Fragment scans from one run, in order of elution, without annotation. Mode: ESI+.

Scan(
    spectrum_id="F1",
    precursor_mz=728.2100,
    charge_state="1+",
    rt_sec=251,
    mass_to_charge=[91.0547, 119.0491, 147.0438, 148.0472, 195.0293, 261.0393, 273.0749],
    height=[25, 103, 1000, 121, 21, 46, 29]
)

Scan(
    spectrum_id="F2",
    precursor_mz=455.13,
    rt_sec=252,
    mass_to_charge=[63.8857, 119.0493, 147.0439, 148.0469, 224.8468],
    height=[42, 98, 1000, 71, 21]
)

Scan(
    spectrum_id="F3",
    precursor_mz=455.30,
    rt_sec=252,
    mass_to_charge=[64.0265, 64.0300, 119.0491, 147.0439, 148.0471, 345.8077, 455.2972],
    height=[54, 206, 88, 1000, 35, 20, 903]
)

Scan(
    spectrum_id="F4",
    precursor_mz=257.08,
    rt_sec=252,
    mass_to_charge=[55.0548, 57.0342, 67.0547, 69.0703, 71.0496, 79.0544, 81.0703, 83.0859, 85.0652, 91.0545, 95.0857, 96.0893, 99.0808, 105.0702, 107.0494, 109.1011, 119.0855, 121.1008, 123.1171, 131.0490, 132.0525, 147.1166, 151.0394, 153.0179, 154.0209, 173.0602, 179.0339, 206.9180, 234.9510, 257.0805],
    height=[36, 112, 286, 152, 73, 28, 674, 56, 97, 62, 668, 27, 24, 36, 25, 28, 27, 60, 29, 762, 62, 96, 29, 1000, 20, 26, 26, 23, 62, 926]
)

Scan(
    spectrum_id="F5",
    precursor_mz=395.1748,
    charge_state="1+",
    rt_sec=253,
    mass_to_charge=[57.0704, 67.0547, 69.0701, 71.0858, 81.0702, 93.0700, 95.0857, 98.0966, 99.0997, 182.1536, 311.1166, 312.1191],
    height=[41, 43, 44, 48, 49, 35, 44, 1000, 20, 183, 559, 49]
)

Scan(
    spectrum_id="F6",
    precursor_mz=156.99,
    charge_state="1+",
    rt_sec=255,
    mass_to_charge=[53.9397, 72.9377, 74.9380, 78.9974, 92.9484, 97.0079, 102.0915, 106.9921, 110.0715, 113.9640, 114.9649, 115.9641, 125.0025, 126.9553, 133.9502, 133.9745],
    height=[37, 34, 277, 91, 105, 221, 27, 498, 41, 33, 29, 1000, 775, 57, 21, 226]
)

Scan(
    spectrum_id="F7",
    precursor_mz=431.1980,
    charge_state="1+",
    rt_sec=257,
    mass_to_charge=[195.0914, 220.0865, 221.0900, 237.1130, 313.1442, 314.1476, 431.1971],
    height=[104, 1000, 91, 213, 482, 69, 838]
)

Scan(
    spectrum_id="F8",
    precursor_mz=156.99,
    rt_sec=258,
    mass_to_charge=[53.9397, 72.9377, 74.9380, 78.9975, 92.9484, 97.0079, 106.9921, 110.0716, 113.9639, 114.9655, 115.9642, 125.0025, 126.9553, 133.9501, 133.9745],
    height=[37, 38, 273, 71, 110, 229, 469, 32, 31, 30, 1000, 718, 51, 22, 228]
)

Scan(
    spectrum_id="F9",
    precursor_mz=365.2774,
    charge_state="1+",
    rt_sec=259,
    mass_to_charge=[126.0524, 127.0561, 153.8358, 240.2319, 241.2351, 262.2138, 307.2714, 308.2761, 328.9766, 337.1554, 365.2759],
    height=[862, 21, 21, 731, 49, 425, 1000, 167, 25, 27, 93]
)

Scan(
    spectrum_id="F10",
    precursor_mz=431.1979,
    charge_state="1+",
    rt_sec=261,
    mass_to_charge=[149.1328, 195.0919, 220.0866, 220.1075, 221.0898, 237.1135, 313.1443, 314.1483, 412.0342, 431.1969],
    height=[24, 95, 1000, 44, 132, 226, 437, 41, 25, 896]
)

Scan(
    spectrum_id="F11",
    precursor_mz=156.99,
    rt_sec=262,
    mass_to_charge=[53.9397, 72.9376, 74.9380, 78.9975, 92.9484, 97.0078, 106.9921, 110.0715, 113.9638, 114.9659, 115.9641, 125.0025, 126.9553, 133.9504, 133.9745],
    height=[33, 38, 304, 71, 100, 233, 506, 40, 43, 28, 1000, 762, 48, 25, 228]
)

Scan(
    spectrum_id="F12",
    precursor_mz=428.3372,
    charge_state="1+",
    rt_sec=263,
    mass_to_charge=[67.0547, 69.0340, 69.0704, 71.0858, 81.0703, 83.0861, 86.0604, 86.0968, 87.0444, 95.0856, 104.0708, 109.1014, 132.1016, 133.0650, 171.8578, 233.1222, 273.7613, 297.2429, 326.9252],
    height=[110, 34, 46, 31, 196, 26, 774, 989, 626, 157, 1000, 54, 310, 31, 28, 26, 27, 29, 28]
)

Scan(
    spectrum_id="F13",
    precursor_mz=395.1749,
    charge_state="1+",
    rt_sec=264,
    mass_to_charge=[57.0705, 81.0703, 98.0967, 99.1000, 182.1539, 311.1165, 312.1186],
    height=[37, 36, 1000, 46, 184, 577, 51]
)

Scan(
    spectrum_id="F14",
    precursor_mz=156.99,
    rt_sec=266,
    mass_to_charge=[53.9397, 72.9376, 74.9380, 78.9974, 92.9484, 97.0078, 106.9921, 110.0714, 113.9637, 114.9662, 115.9641, 125.0024, 126.9553, 133.9503, 133.9744],
    height=[30, 33, 292, 71, 95, 197, 444, 34, 35, 25, 1000, 659, 40, 21, 240]
)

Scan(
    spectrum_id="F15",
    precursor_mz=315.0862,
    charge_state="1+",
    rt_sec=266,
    mass_to_charge=[299.0553, 300.0622, 301.0654, 315.0856],
    height=[28, 1000, 116, 608]
)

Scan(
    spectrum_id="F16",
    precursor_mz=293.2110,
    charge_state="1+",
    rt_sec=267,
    mass_to_charge=[55.0549, 57.0704, 63.9864, 63.9901, 67.0547, 69.0705, 79.0546, 81.0702, 83.0859, 85.0651, 91.0544, 93.0701, 95.0494, 95.0856, 97.1013, 105.0701, 107.0493, 107.0858, 109.1009, 111.0806, 119.0854, 121.1010, 125.0958, 131.0853, 133.1010, 135.0802, 137.0958, 145.1008, 149.0960, 151.1118, 161.1317, 163.1113, 175.1113, 191.1428, 275.1998, 293.2109],
    height=[522, 396, 292, 656, 581, 251, 504, 551, 351, 289, 364, 514, 1000, 623, 367, 521, 593, 602, 262, 120, 372, 132, 276, 259, 381, 258, 725, 340, 817, 134, 119, 397, 131, 278, 279, 232]
)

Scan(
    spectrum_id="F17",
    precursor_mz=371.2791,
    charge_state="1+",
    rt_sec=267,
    mass_to_charge=[55.0549, 57.0341, 57.0705, 64.9270, 64.9306, 67.0548, 69.0704, 71.0498, 71.0860, 79.0548, 81.0703, 82.0736, 83.0859, 85.1015, 91.0547, 93.0700, 95.0858, 97.0653, 97.1016, 99.0806, 105.0702, 107.0858, 109.1013, 113.0961, 119.0859, 121.1009, 123.1173, 131.0856, 133.1012, 135.1167, 147.1167, 149.1322, 159.1167, 161.1327, 163.1485, 279.2307],
    height=[253, 180, 173, 50, 100, 685, 282, 40, 403, 160, 1000, 42, 334, 353, 123, 315, 913, 91, 105, 287, 135, 216, 249, 278, 124, 183, 125, 117, 142, 184, 198, 156, 42, 93, 45, 40]
)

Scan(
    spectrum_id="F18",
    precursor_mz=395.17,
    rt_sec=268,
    mass_to_charge=[98.0967, 99.0999, 182.1536, 311.1167, 312.1186],
    height=[1000, 36, 159, 456, 46]
)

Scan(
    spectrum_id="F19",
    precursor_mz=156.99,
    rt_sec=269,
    mass_to_charge=[53.9397, 55.0549, 69.0703, 72.9376, 74.9380, 78.9975, 83.0494, 92.9484, 97.0078, 106.9921, 110.0713, 113.9637, 114.9656, 115.9641, 116.9718, 125.0025, 126.9554, 133.9505, 133.9744, 139.1116],
    height=[30, 25, 52, 34, 283, 73, 27, 104, 189, 419, 32, 34, 26, 1000, 21, 646, 44, 22, 224, 22]
)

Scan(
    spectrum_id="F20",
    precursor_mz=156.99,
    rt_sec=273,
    mass_to_charge=[53.9397, 69.0704, 72.9377, 74.9381, 78.9975, 92.9485, 95.0859, 97.0079, 106.9922, 110.0714, 113.9639, 114.9657, 115.9642, 125.0026, 126.9555, 133.9746],
    height=[24, 20, 34, 299, 59, 112, 33, 171, 382, 32, 29, 25, 1000, 590, 36, 233]
)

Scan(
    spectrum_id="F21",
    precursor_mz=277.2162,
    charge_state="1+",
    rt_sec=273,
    mass_to_charge=[55.0549, 57.0341, 57.0706, 67.0548, 69.0704, 71.0497, 79.0547, 81.0704, 83.0860, 91.0545, 93.0703, 95.0858, 105.0702, 107.0858, 109.0651, 109.1013, 111.0807, 119.0858, 121.1012, 123.0806, 123.1170, 131.0855, 133.1010, 135.1167, 136.1207, 137.0963, 147.1169, 149.1327, 159.1165, 161.1326, 163.1485, 173.1322, 235.1689, 241.1949, 259.2059, 277.2163],
    height=[229, 94, 89, 362, 263, 207, 445, 648, 317, 181, 1000, 547, 243, 656, 90, 251, 127, 230, 714, 56, 93, 112, 341, 580, 55, 102, 219, 387, 53, 141, 145, 53, 123, 57, 57, 273]
)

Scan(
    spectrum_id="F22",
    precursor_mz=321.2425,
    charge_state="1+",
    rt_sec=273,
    mass_to_charge=[55.0184, 55.0549, 67.0549, 69.0705, 71.0861, 79.0546, 81.0703, 83.0861, 91.0546, 93.0702, 95.0495, 95.0858, 97.1016, 99.0808, 105.0701, 107.0858, 109.0650, 109.1014, 119.0857, 121.1013, 123.1171, 131.0855, 133.1013, 135.1166, 145.1003, 147.1171, 151.1116, 159.1171, 165.1274, 173.1322, 177.1272, 179.1427, 205.1587, 237.1488, 303.2316, 321.2421],
    height=[81, 208, 372, 201, 280, 122, 601, 115, 156, 231, 292, 403, 83, 165, 197, 166, 140, 159, 162, 199, 125, 115, 107, 77, 92, 170, 478, 77, 321, 71, 107, 134, 136, 162, 151, 1000]
)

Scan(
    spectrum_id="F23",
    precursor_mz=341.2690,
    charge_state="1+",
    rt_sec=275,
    mass_to_charge=[55.0550, 57.0343, 57.0707, 67.0548, 69.0704, 71.0861, 79.0548, 81.0703, 83.0860, 85.0655, 85.1017, 91.0546, 93.0702, 95.0858, 97.0652, 97.1016, 99.0807, 105.0703, 107.0857, 109.1014, 111.0807, 113.0965, 114.0914, 119.0859, 121.1012, 127.1122, 131.0856, 133.1015, 135.1168, 141.1269, 147.1169, 149.1321, 151.1120, 153.1272, 159.1168, 305.2473],
    height=[158, 97, 227, 656, 444, 889, 268, 1000, 344, 180, 241, 86, 626, 899, 194, 180, 649, 164, 447, 559, 86, 191, 92, 101, 534, 268, 96, 229, 448, 362, 187, 382, 152, 85, 178, 337]
)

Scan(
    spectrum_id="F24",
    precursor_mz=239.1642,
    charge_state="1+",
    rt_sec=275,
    mass_to_charge=[55.0549, 57.0342, 57.0706, 67.0549, 69.0341, 69.0705, 71.0497, 79.0547, 81.0340, 81.0703, 83.0496, 83.0861, 91.0546, 93.0702, 95.0494, 95.0859, 97.0650, 105.0702, 107.0858, 109.1013, 117.0700, 119.0856, 121.0650, 121.1012, 123.0803, 131.0853, 133.1012, 135.0803, 135.1170, 143.0855, 147.1168, 159.1171, 175.1483, 185.1329, 193.1586, 221.1537],
    height=[162, 98, 109, 380, 89, 473, 70, 361, 1000, 483, 352, 173, 258, 481, 157, 424, 164, 175, 254, 166, 76, 371, 205, 149, 116, 102, 196, 80, 81, 90, 72, 89, 110, 135, 68, 294]
)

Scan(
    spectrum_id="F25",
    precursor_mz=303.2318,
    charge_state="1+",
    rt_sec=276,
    mass_to_charge=[55.0549, 67.0548, 69.0704, 71.0861, 79.0547, 81.0703, 83.0860, 91.0545, 93.0701, 95.0858, 99.0805, 105.0701, 107.0496, 107.0855, 109.1012, 119.0856, 121.0648, 121.1011, 131.0855, 133.1011, 135.1165, 145.1010, 147.0801, 147.1167, 159.1170, 161.0959, 161.1322, 173.0962, 173.1321, 175.1115, 177.1272, 203.1425, 215.1423, 217.1584, 285.2208, 303.2314],
    height=[188, 268, 297, 253, 170, 421, 148, 188, 272, 452, 138, 378, 150, 228, 230, 361, 1000, 219, 217, 292, 220, 219, 338, 249, 195, 184, 205, 119, 145, 115, 975, 130, 125, 105, 265, 567]
)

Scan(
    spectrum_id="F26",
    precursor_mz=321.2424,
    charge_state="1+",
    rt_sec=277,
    mass_to_charge=[55.0549, 67.0548, 69.0705, 71.0861, 79.0548, 81.0703, 83.0858, 91.0545, 93.0702, 95.0494, 95.0859, 97.0650, 99.0808, 105.0701, 107.0857, 109.0648, 109.1015, 119.0856, 121.0648, 121.1013, 123.0807, 123.1167, 131.0855, 133.1011, 135.1167, 145.1013, 147.1170, 151.1116, 159.1166, 165.1274, 177.1271, 179.1429, 205.1577, 237.1481, 303.2328, 321.2422],
    height=[257, 468, 250, 401, 158, 719, 131, 155, 289, 337, 510, 108, 191, 271, 236, 194, 169, 227, 81, 300, 97, 141, 124, 102, 107, 104, 209, 753, 99, 435, 116, 146, 163, 218, 182, 1000]
)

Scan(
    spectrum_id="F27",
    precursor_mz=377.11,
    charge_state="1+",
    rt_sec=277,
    mass_to_charge=[287.0869, 300.0581, 315.0449, 315.0818, 316.0502, 316.0870, 318.0678, 328.0539, 329.0585, 330.0699, 331.0744, 332.0848, 344.0822, 345.0587, 346.0636, 347.0659, 348.0684, 360.0798, 361.0865, 362.0891, 363.0909, 377.1128],
    height=[31, 38, 73, 61, 36, 29, 61, 49, 24, 31, 21, 39, 29, 112, 927, 371, 33, 317, 1000, 407, 36, 328]
)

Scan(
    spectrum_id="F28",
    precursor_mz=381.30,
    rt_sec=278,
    mass_to_charge=[55.0550, 57.0343, 57.0705, 63.9089, 63.9124, 67.0548, 69.0705, 71.0496, 71.0861, 79.0547, 81.0704, 83.0860, 91.0547, 93.0703, 95.0859, 97.0651, 97.1014, 99.0808, 105.0702, 107.0858, 109.1014, 119.0858, 121.1011, 123.1169, 131.0857, 133.1013, 135.1168, 137.1323, 145.1013, 147.1168, 149.1322, 153.1271, 163.1483, 177.1634, 187.1481, 289.2530],
    height=[191, 157, 141, 57, 318, 673, 605, 92, 573, 206, 994, 289, 109, 404, 1000, 106, 130, 365, 97, 358, 525, 105, 322, 183, 94, 164, 442, 52, 88, 97, 205, 44, 93, 44, 91, 166]
)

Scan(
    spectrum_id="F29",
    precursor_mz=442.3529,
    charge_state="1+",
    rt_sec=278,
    mass_to_charge=[55.0549, 67.0548, 69.0705, 72.0813, 73.0846, 81.0704, 83.0860, 93.0704, 95.0860, 109.1016, 118.0864, 121.1016, 123.1172, 137.1327, 280.2632],
    height=[59, 68, 27, 1000, 26, 111, 22, 20, 121, 53, 581, 21, 20, 21, 125]
)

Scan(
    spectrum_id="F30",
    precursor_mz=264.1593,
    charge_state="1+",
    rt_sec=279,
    mass_to_charge=[57.0705, 93.0337, 95.0494, 111.0442, 123.0441, 124.0473, 149.0231, 166.0497, 167.0535, 264.1587],
    height=[153, 40, 205, 118, 950, 41, 218, 1000, 58, 147]
)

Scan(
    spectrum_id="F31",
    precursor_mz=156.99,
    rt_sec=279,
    mass_to_charge=[53.9398, 72.9377, 74.9381, 78.9975, 92.9485, 97.0079, 106.9922, 110.0715, 113.9639, 114.9660, 115.9642, 125.0026, 126.9555, 133.9746],
    height=[29, 34, 302, 62, 102, 186, 418, 33, 33, 22, 1000, 607, 41, 241]
)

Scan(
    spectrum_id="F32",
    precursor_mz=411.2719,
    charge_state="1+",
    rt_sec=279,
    mass_to_charge=[66.0651, 95.0856, 281.0828, 299.0927, 394.8857, 411.2712],
    height=[13, 14, 23, 27, 15, 1000]
)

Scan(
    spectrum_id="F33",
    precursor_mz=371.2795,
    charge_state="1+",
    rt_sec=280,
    mass_to_charge=[55.0549, 57.0341, 57.0704, 67.0548, 69.0705, 71.0496, 72.0813, 79.0547, 81.0703, 83.0496, 83.0859, 85.0651, 91.0542, 93.0703, 95.0859, 97.0651, 97.1016, 105.0701, 107.0857, 109.1013, 111.0804, 119.0854, 121.1012, 123.1168, 125.0963, 133.1012, 135.0805, 135.1166, 137.1325, 139.1115, 145.1007, 149.1325, 153.1270, 163.1474, 173.1170, 279.2308],
    height=[210, 172, 40, 812, 635, 86, 73, 249, 1000, 40, 277, 100, 66, 411, 840, 137, 265, 98, 315, 567, 76, 79, 370, 145, 132, 91, 40, 199, 99, 156, 39, 113, 39, 38, 43, 39]
)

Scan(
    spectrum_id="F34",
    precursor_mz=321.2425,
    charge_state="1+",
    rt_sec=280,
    mass_to_charge=[55.0549, 67.0548, 69.0705, 71.0860, 79.0550, 81.0703, 83.0860, 91.0544, 93.0702, 95.0495, 95.0859, 99.0807, 105.0703, 107.0858, 109.0650, 109.1014, 119.0854, 121.1015, 123.1170, 131.0855, 133.1011, 145.1013, 147.1167, 151.1115, 152.1145, 165.1271, 175.1116, 177.1274, 187.1471, 191.1428, 205.1587, 227.1797, 285.2211, 303.2322, 321.2427],
    height=[38, 73, 58, 160, 29, 145, 40, 49, 61, 77, 124, 90, 55, 47, 36, 52, 50, 62, 37, 66, 53, 48, 55, 1000, 78, 85, 32, 20, 36, 41, 77, 21, 59, 32, 93]
)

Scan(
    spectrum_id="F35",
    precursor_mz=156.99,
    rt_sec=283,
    mass_to_charge=[72.9376, 74.9380, 78.9974, 92.9483, 97.0078, 106.9921, 110.0714, 113.9637, 115.9641, 125.0024, 126.9554, 133.9745],
    height=[28, 309, 56, 103, 151, 330, 23, 28, 1000, 521, 23, 235]
)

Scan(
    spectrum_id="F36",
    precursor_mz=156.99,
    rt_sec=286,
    mass_to_charge=[72.9376, 74.9380, 78.9974, 92.9484, 97.0078, 106.9921, 110.0715, 113.9636, 114.9658, 115.9641, 125.0025, 126.9554, 133.9745],
    height=[28, 285, 59, 100, 148, 326, 31, 26, 25, 1000, 524, 29, 240]
)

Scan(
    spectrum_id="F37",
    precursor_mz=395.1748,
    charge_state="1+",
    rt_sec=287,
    mass_to_charge=[98.0966, 99.0998, 182.1535, 311.1166, 312.1191, 395.1734],
    height=[1000, 32, 143, 500, 54, 32]
)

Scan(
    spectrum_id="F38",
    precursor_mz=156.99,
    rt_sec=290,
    mass_to_charge=[72.9376, 74.9380, 78.9974, 92.9484, 97.0079, 106.9921, 110.0712, 113.9638, 114.9658, 115.9641, 125.0025, 126.9553, 133.9745],
    height=[26, 309, 60, 105, 159, 322, 25, 23, 22, 1000, 504, 22, 243]
)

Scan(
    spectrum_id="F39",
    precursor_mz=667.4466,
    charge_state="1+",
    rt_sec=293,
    mass_to_charge=[223.1005, 241.1113, 259.1219, 335.1896, 353.2004, 354.2036, 371.2111, 372.2148, 394.2263],
    height=[26, 291, 184, 24, 1000, 100, 495, 51, 25]
)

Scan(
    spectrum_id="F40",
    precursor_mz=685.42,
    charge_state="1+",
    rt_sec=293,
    mass_to_charge=[170.9948, 174.9900, 185.0109, 187.0268, 189.0057, 199.0266, 203.0214, 213.0415, 217.0371, 225.0421, 239.0562, 241.0734, 242.0808, 243.0879, 253.0737, 255.0892, 257.0829, 258.0865, 259.0839, 269.1053, 270.0764, 271.0811, 351.1617, 352.1648, 353.1646, 369.1742, 370.1762, 371.1732, 372.1760],
    height=[92, 133, 336, 26, 458, 193, 370, 35, 135, 29, 65, 291, 145, 23, 21, 24, 69, 51, 99, 55, 287, 23, 52, 54, 31, 67, 81, 1000, 109]
)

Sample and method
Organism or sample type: Euphorbiaceae
Mass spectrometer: Q-Exactive Plus
Preparation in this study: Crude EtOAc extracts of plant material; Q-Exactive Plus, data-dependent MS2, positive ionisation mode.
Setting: New Caledonia
Extract: ethyl acetate
Method: Q-Exactive Plus, ddMS2, positive mode
Material: plant crude extract
Dataset: New Caledonian Euphorbiaceae part1
